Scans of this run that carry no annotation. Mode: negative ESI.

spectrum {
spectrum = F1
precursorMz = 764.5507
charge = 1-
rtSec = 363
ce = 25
mz,rel. int.
764.5508,100
84.9492,4
301.2296,1
191.1321,1
84.9557,1
191.1526,1
303.2310,1
607.2195,1
}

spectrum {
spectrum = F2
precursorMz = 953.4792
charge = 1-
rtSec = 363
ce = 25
mz,rel. int.
817.5046,100
279.2328,75
303.2324,32
327.2331,32
915.5958,30
917.6059,17
301.2275,13
283.2439,12
152.9954,8
697.4243,6
607.4025,5
76.0930,5
315.3925,4
257.2049,4
381.0036,4
185.7951,4
}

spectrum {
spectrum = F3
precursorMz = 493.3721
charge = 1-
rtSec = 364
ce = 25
mz,rel. int.
493.3720,100
301.2293,4
465.2465,2
135.1428,2
86.0970,2
}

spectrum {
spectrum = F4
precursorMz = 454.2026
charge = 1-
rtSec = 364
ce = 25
mz,rel. int.
409.2060,100
99.9248,74
115.9199,73
227.0438,47
144.9222,34
301.2065,22
143.0408,19
118.8836,15
364.7773,14
}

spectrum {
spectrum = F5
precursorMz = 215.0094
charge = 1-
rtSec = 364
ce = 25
mz,rel. int.
215.0093,100
214.9601,1
215.1286,1
215.0577,1
215.0481,1
214.9701,1
}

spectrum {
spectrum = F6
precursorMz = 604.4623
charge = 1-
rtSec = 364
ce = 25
mz,rel. int.
604.4617,100
350.2373,3
151.1109,1
392.2484,1
}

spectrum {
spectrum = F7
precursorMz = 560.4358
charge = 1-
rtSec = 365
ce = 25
mz,rel. int.
560.4354,100
301.2295,1
140.1051,1
140.1166,1
110.9384,1
}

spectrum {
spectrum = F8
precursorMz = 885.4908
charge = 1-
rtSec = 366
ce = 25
mz,rel. int.
817.5031,100
279.2327,76
303.2325,50
327.2332,36
283.2419,14
152.9949,4
279.1982,4
229.0565,4
259.2424,3
463.2249,3
851.6177,2
762.1721,2
}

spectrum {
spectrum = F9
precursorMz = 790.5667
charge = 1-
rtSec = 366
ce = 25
mz,rel. int.
790.5665,100
87.8397,4
197.6355,1
301.2425,1
301.2023,1
}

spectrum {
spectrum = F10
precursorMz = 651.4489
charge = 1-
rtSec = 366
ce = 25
mz,rel. int.
301.2073,100
255.2325,71
301.2446,60
482.7419,35
142.0354,32
367.1953,31
}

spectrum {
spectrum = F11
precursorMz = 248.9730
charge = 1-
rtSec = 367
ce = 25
mz,rel. int.
248.9729,100
112.9846,3
154.9730,1
}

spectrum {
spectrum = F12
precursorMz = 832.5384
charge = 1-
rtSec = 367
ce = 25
mz,rel. int.
764.5507,100
84.9492,3
}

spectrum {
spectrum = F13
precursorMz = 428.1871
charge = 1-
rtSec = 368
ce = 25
mz,rel. int.
383.1890,100
99.9247,88
115.9198,78
144.9217,31
116.9278,17
230.1522,14
}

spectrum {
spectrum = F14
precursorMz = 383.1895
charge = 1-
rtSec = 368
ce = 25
mz,rel. int.
383.1894,100
116.9276,17
99.9247,6
115.9197,5
371.1900,2
339.1973,2
353.1775,1
301.2209,1
117.9355,1
226.0702,1
110.9283,1
}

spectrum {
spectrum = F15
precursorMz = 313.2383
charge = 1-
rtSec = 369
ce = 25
mz,rel. int.
75.0076,100
313.2380,84
255.2321,39
301.2219,17
269.2134,16
206.1024,7
151.8517,6
}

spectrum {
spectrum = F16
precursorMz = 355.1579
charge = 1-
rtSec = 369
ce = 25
mz,rel. int.
355.1577,100
116.9276,21
115.9198,9
301.2284,8
99.9250,6
}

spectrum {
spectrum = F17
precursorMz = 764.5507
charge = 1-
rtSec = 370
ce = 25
mz,rel. int.
764.5504,100
84.9491,3
191.1310,1
84.9557,1
}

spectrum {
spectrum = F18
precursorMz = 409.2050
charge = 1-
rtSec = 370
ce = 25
mz,rel. int.
409.2046,100
116.9279,22
99.9243,7
115.9190,5
301.2314,4
}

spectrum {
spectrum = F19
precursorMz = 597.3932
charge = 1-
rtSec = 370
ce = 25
mz,rel. int.
301.2392,100
487.2531,66
301.2075,65
112.9852,56
193.1432,50
}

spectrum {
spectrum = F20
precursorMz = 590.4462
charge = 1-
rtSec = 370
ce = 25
mz,rel. int.
590.4468,100
162.0219,4
118.1348,3
}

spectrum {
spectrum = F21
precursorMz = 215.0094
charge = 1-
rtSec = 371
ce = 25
mz,rel. int.
215.0093,100
215.1278,1
214.9600,1
}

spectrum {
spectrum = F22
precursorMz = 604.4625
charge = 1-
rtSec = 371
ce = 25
mz,rel. int.
604.4619,100
350.2372,3
151.1110,1
392.2470,1
}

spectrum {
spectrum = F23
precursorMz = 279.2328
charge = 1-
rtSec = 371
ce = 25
mz,rel. int.
279.2326,100
243.0616,1
}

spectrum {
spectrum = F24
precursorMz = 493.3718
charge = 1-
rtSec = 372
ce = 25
mz,rel. int.
493.3719,100
227.7370,6
447.2346,4
301.2206,4
322.1045,2
104.9065,2
}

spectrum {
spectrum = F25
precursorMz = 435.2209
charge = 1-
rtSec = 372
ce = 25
mz,rel. int.
435.2207,100
116.9276,16
99.9245,13
115.9192,9
227.2113,7
301.2076,4
431.1903,4
250.2611,4
148.9887,4
147.1295,3
163.9393,3
}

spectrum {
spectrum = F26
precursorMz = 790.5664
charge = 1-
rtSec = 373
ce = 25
mz,rel. int.
790.5648,100
301.2171,6
188.9766,3
554.9138,3
}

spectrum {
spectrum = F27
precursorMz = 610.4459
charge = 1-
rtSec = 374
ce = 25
mz,rel. int.
550.4246,100
301.2079,7
168.0378,4
199.1288,3
209.9549,3
97.9579,3
110.9386,2
}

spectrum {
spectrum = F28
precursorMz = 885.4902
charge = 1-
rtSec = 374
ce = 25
mz,rel. int.
817.5023,100
279.2323,57
303.2306,49
327.2333,34
152.9956,10
301.2095,9
86.9105,9
139.1704,9
756.7607,8
152.0919,8
}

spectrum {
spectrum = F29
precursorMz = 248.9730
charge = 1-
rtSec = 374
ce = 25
mz,rel. int.
248.9729,100
112.9846,3
154.9728,1
}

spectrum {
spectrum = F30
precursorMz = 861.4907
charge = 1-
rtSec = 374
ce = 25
mz,rel. int.
279.2327,100
303.2329,97
793.5016,91
259.2432,6
227.1554,4
227.1795,4
301.2133,4
801.5468,3
277.1231,2
517.2178,2
152.9943,2
513.2742,2
}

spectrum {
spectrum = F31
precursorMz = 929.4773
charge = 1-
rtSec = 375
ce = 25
mz,rel. int.
793.5010,100
279.2328,87
303.2329,82
301.2130,21
301.2503,11
152.9952,9
880.1874,8
259.2415,8
81.0969,7
798.5250,6
307.7843,6
189.1333,5
}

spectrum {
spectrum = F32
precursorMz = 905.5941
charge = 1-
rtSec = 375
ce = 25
mz,rel. int.
277.1226,100
301.2154,14
146.0815,12
217.1182,11
658.4890,9
599.4665,6
256.9943,5
151.0147,4
144.8844,4
223.1347,4
179.1496,4
}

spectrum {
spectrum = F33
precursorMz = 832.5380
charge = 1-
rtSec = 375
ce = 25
mz,rel. int.
764.5500,100
301.2356,8
84.9495,4
314.7984,4
168.0359,4
467.1037,4
397.2283,4
197.2172,4
408.3585,4
166.0719,4
}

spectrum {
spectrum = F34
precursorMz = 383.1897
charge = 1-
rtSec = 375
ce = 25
mz,rel. int.
383.1894,100
116.9276,19
99.9248,8
115.9197,5
226.9482,4
301.2157,3
371.1903,2
353.1781,2
232.7448,1
144.0273,1
}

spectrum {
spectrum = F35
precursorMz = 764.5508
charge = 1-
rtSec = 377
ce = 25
mz,rel. int.
764.5507,100
84.9492,3
191.1321,1
84.9555,1
301.2148,1
}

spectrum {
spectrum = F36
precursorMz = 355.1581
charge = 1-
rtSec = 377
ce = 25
mz,rel. int.
355.1581,100
116.9275,24
301.2117,7
99.9246,6
343.1572,5
115.9198,5
301.2486,4
}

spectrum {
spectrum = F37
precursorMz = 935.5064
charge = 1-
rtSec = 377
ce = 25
mz,rel. int.
867.5180,100
329.2486,94
327.2331,69
283.2433,23
285.2586,22
226.8149,20
112.9843,16
301.2299,15
516.9177,6
}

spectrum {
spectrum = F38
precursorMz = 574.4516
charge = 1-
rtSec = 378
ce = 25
mz,rel. int.
574.4514,100
143.6091,1
227.8039,1
301.2371,1
}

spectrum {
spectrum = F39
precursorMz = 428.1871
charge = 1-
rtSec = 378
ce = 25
mz,rel. int.
383.1880,100
115.9198,88
99.9248,80
116.9278,24
293.9185,22
379.7853,21
245.0412,18
}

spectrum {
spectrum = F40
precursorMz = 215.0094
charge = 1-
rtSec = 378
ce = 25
mz,rel. int.
215.0093,100
215.1274,1
214.9596,1
215.0482,1
215.0572,1
}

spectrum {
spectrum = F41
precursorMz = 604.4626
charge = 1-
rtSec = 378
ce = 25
mz,rel. int.
604.4622,100
350.2358,3
301.2191,2
151.1124,1
151.1245,1
439.8579,1
480.0328,1
392.2444,1
124.1518,1
75.0109,1
}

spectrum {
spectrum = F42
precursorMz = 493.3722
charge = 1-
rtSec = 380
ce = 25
mz,rel. int.
493.3719,100
365.3588,1
465.2486,1
197.2039,1
190.0290,1
}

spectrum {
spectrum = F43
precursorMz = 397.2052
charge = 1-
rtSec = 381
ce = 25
mz,rel. int.
397.2067,100
116.9273,18
192.9275,10
301.2243,7
378.1855,6
248.0361,6
}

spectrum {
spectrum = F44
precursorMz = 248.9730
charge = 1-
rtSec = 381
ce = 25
mz,rel. int.
248.9729,100
112.9846,3
154.9725,1
}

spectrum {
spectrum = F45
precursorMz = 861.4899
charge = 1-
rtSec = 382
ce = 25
mz,rel. int.
793.5002,100
279.2327,69
303.2326,56
281.2483,20
227.0436,18
301.2241,11
512.4007,6
283.2123,6
93.9419,5
150.8875,5
}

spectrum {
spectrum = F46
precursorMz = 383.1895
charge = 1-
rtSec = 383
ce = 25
mz,rel. int.
383.1896,100
116.9275,18
99.9247,7
301.2122,5
115.9201,4
270.7848,2
236.1145,2
214.1438,2
}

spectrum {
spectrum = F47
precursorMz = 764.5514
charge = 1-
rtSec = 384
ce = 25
mz,rel. int.
764.5513,100
301.2180,6
327.2338,2
84.9497,2
263.9355,2
112.9846,2
148.8071,2
205.1450,1
}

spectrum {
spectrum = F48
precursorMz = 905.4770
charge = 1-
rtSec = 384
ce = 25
mz,rel. int.
279.2328,100
769.5018,59
303.2329,18
241.0112,10
152.9951,6
439.2260,6
601.2769,5
277.1234,4
144.8900,4
769.3442,3
301.2237,3
331.9615,2
844.7063,2
167.9273,2
174.9676,2
}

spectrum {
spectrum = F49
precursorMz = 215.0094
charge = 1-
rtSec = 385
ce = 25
mz,rel. int.
215.0093,100
215.0580,1
215.1275,1
215.0484,1
214.9606,1
}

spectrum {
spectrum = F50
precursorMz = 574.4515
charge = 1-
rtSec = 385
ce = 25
mz,rel. int.
574.4513,100
143.6089,1
301.2128,1
}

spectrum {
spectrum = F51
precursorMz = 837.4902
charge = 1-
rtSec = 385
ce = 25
mz,rel. int.
279.2328,100
769.5032,51
}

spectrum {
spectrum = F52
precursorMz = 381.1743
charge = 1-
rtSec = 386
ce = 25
mz,rel. int.
381.1737,100
116.9275,23
99.9245,13
226.7896,7
115.9196,6
301.2185,6
226.8158,5
100.9244,5
314.1889,3
}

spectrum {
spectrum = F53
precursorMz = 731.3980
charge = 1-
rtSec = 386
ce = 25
mz,rel. int.
115.9196,100
158.9746,98
100.9325,8
301.2123,4
687.5267,3
99.9247,3
111.1277,2
}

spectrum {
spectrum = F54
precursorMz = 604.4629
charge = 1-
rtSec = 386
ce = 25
mz,rel. int.
604.4609,100
364.7677,6
479.4105,6
350.2412,5
110.9212,5
128.1569,4
}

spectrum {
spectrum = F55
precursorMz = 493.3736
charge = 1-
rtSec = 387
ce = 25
mz,rel. int.
493.3718,100
301.2207,2
465.2437,1
447.2336,1
168.0222,1
}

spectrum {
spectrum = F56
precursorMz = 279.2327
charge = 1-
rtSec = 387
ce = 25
mz,rel. int.
279.2329,100
243.0625,3
}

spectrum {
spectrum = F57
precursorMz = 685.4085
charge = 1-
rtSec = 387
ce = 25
mz,rel. int.
112.9845,100
301.2105,4
}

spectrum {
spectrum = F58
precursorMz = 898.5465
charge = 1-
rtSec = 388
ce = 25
mz,rel. int.
255.2324,100
301.2391,36
255.1742,35
301.2036,31
302.2226,27
838.5210,25
327.2308,23
152.9946,22
110.9212,20
557.0608,19
86.0606,18
480.3132,18
188.7867,18
}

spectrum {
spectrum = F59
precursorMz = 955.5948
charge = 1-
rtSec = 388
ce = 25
mz,rel. int.
955.5936,100
279.2322,6
112.9845,6
257.1543,6
227.7771,4
99.8735,4
102.9808,3
}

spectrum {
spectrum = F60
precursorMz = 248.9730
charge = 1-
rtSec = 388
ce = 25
mz,rel. int.
248.9730,100
112.9845,3
154.9731,1
}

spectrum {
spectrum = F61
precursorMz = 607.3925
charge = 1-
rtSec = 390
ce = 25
mz,rel. int.
277.1224,100
607.3904,14
231.1143,6
168.0414,5
561.3069,5
589.5034,5
135.0474,5
183.1059,5
}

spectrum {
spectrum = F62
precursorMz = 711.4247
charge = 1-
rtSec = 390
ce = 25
mz,rel. int.
112.9844,100
575.4571,7
301.2297,5
139.0058,3
126.9051,3
}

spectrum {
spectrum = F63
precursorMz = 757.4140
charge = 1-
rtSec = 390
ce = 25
mz,rel. int.
115.9197,100
158.9746,93
100.9323,8
301.2272,6
77.9013,3
518.7417,2
144.8788,2
99.0440,2
266.9760,2
153.8041,2
280.2368,2
}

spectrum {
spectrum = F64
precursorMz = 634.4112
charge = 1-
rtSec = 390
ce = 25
mz,rel. int.
277.1237,100
278.1246,49
301.2238,41
574.4440,38
}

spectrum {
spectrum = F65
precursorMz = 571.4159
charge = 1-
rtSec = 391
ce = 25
mz,rel. int.
277.1223,100
311.2957,58
259.1119,23
130.0323,21
146.0815,14
128.0710,12
301.2234,9
217.1186,7
571.4164,4
199.1086,4
381.3493,3
511.3454,3
144.0284,3
225.7783,3
}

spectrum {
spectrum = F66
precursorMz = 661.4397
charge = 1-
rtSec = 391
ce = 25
mz,rel. int.
661.4398,100
301.2414,2
301.2017,1
168.0474,1
436.4603,1
119.9922,1
}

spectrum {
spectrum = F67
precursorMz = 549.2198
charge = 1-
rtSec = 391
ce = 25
mz,rel. int.
301.2314,100
503.2131,38
145.9662,28
}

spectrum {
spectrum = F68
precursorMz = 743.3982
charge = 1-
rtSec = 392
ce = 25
mz,rel. int.
158.9745,100
115.9196,99
301.2150,13
279.2330,12
253.2149,8
255.2332,7
277.2169,7
116.9275,6
100.9321,5
431.0296,5
282.9019,4
186.1050,4
276.0106,4
}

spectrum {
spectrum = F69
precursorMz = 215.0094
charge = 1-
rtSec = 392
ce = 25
mz,rel. int.
215.0092,100
215.1271,1
214.9601,1
215.0578,1
215.0481,1
}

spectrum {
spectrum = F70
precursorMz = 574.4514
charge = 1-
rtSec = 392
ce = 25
mz,rel. int.
574.4507,100
143.6083,1
}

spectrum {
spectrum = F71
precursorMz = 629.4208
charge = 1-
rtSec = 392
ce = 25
mz,rel. int.
277.1225,100
323.2944,28
130.0316,12
146.0807,10
425.7588,9
300.9957,8
378.8734,8
}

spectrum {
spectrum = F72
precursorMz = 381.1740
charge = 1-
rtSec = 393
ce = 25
mz,rel. int.
381.1735,100
116.9278,20
99.9248,14
301.2214,12
243.1851,4
189.8619,3
}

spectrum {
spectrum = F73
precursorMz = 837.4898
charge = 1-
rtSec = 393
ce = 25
mz,rel. int.
279.2326,100
769.5031,67
226.8303,7
226.8049,7
301.2108,6
279.2662,6
301.2454,5
489.2601,4
778.5826,4
152.9953,3
444.1670,3
120.9814,3
136.9466,3
}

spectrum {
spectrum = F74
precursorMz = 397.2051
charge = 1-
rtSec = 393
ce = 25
mz,rel. int.
397.2054,100
116.9276,21
115.9197,6
99.9248,5
192.9275,4
353.2131,3
385.2013,2
144.8914,2
90.9323,2
174.9557,2
}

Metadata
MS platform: Thermo Q Exactive Plus Orbitrap
Study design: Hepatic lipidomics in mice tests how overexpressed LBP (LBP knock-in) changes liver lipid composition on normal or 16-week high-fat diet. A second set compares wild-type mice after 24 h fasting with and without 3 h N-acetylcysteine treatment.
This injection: run type: pooled QC; method: negative mode, reversed phase C18; chromatography: Reversed phase; ACQUITY UPLC CSH C18 (100 x 2.1mm,1.7um); material: Liver
Dataset: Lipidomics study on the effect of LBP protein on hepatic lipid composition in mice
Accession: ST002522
